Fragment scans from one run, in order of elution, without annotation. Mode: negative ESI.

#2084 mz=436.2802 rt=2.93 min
high: m/z 78.960 140.007 196.028 239.238 352.040 436.275
mid: m/z 79.955 92.927 98.025 134.042 135.047 143.048 283.233 319.082 353.042 363.108 363.127 375.208 375.233 418.042

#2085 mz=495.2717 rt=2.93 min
high: m/z 134.048 196.042 267.232 281.243 436.275 437.283 477.257
mid: m/z 152.996 157.026 202.040 203.030 437.292 459.149 477.226 477.275

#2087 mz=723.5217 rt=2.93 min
high: m/z 673.522
mid: m/z 281.250 506.314 674.536
low: m/z 498.287 507.326 664.439

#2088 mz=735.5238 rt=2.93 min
high: m/z 673.522 685.528
mid: m/z 674.525 686.529
low: m/z 506.321 723.496

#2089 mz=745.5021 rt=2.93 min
high: m/z 685.536 686.526
mid: m/z 673.514 687.542
low: m/z 661.509 673.489 674.525

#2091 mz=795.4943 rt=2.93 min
high: m/z 92.929 687.539
mid: m/z 94.924 685.503 685.525 685.550 688.534 688.556 745.457 745.483 745.537 745.568
low: m/z 686.507 688.508 688.582 751.380 761.451 761.486 761.571

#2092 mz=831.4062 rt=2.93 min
high: m/z 128.893 687.550 721.377 721.419 751.380 795.451 795.629
mid: m/z 92.923 128.882 130.890 685.506 733.364 744.559 745.476 746.474 752.394 781.480 795.388 795.582 796.422

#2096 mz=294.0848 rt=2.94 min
high: m/z 59.014 94.039 114.089 119.052 119.976 120.986 124.051 126.001 126.064 135.037 142.081 162.042 193.039

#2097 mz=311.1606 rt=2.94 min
high: m/z 41.996 42.001 43.001 96.963 133.014 134.037 135.051 183.013 195.146 224.075 225.063 250.082 250.093 267.062

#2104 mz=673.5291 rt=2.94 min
high: m/z 673.536
low: m/z 78.958 168.047 255.228 305.233 305.250 327.223 377.116 422.099 478.304 480.285 480.307 524.291 671.397 671.426

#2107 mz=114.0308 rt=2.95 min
high: m/z 42.002 114.032

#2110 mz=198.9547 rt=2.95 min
high: m/z 42.999 92.025 119.032
mid: m/z 116.922 120.011 120.020 120.034 120.043 122.847 144.027 162.035 162.928 180.945 183.015

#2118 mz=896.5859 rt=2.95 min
high: m/z 659.501 896.588
mid: m/z 660.490 660.523 860.592
low: m/z 657.460 860.642

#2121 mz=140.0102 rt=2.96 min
high: m/z 41.998 95.968

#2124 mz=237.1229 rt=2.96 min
high: m/z 42.000 42.998 59.013 66.035 71.010 75.004 87.001 195.110

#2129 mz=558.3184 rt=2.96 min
high: m/z 281.246 283.254 506.308 508.327
mid: m/z 224.064 242.089 282.250 303.235 507.311 507.336
low: m/z 253.209 255.230 279.239 284.270 364.076 391.133 508.371 509.316 509.973 556.318

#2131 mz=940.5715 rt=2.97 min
high: m/z 940.565
mid: m/z 506.336 597.287
low: m/z 152.997 283.264 437.247 508.343 598.290 937.568

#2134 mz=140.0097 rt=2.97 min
high: m/z 78.959 79.964

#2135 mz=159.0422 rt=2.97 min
high: m/z 41.999 99.925 116.928
mid: m/z 43.002 44.000 84.938 86.952 97.001 99.008 116.031

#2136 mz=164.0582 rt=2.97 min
high: m/z 41.998 66.008 106.027 116.926 149.028

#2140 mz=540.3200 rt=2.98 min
high: m/z 134.050 271.065 406.116 490.330
mid: m/z 168.042 191.041 270.064 270.217 366.151 405.114 464.300 496.194 538.477

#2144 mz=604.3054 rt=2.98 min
high: m/z 283.243 327.226 328.243 329.244 329.260 552.279 552.309 552.329 554.332 602.384
mid: m/z 108.901 224.075 303.220 303.242 305.230 305.250 379.349 528.330 530.331 552.332 553.346 566.282 602.404

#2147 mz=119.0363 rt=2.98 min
high: m/z 59.014

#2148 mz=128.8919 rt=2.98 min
high: m/z 59.013 80.967

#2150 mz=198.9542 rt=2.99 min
high: m/z 43.000 116.925 120.034 120.042 180.942
mid: m/z 119.032 162.925 163.041

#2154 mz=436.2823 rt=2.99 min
high: m/z 78.960 140.009 196.038 239.227 352.219
mid: m/z 42.997 100.002 134.043 140.975 143.048 152.991 175.039 224.071 257.096 257.114 291.194 292.086 308.215 308.235 340.224 352.235 401.046

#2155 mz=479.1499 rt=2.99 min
high: m/z 344.094 479.153
mid: m/z 134.045 436.281
low: m/z 142.066 158.060 196.030 214.031 239.229 253.211 254.223 255.239 272.066 282.238 283.264 345.088

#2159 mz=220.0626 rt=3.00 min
high: m/z 46.997 61.991 177.035

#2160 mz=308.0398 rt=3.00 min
high: m/z 91.051 92.054 140.044 140.057 142.063 160.967 163.985

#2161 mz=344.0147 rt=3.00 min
high: m/z 43.002 91.057 94.916 142.064 160.972 186.058 214.056 230.067 257.105 282.076 282.949 308.040

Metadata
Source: Homo sapiens
Acquired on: ABI Sciex 6600 TripleTOF
Material: Cultured cells
Strain: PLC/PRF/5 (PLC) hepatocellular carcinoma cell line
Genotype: circLARP2 knockout
Sample: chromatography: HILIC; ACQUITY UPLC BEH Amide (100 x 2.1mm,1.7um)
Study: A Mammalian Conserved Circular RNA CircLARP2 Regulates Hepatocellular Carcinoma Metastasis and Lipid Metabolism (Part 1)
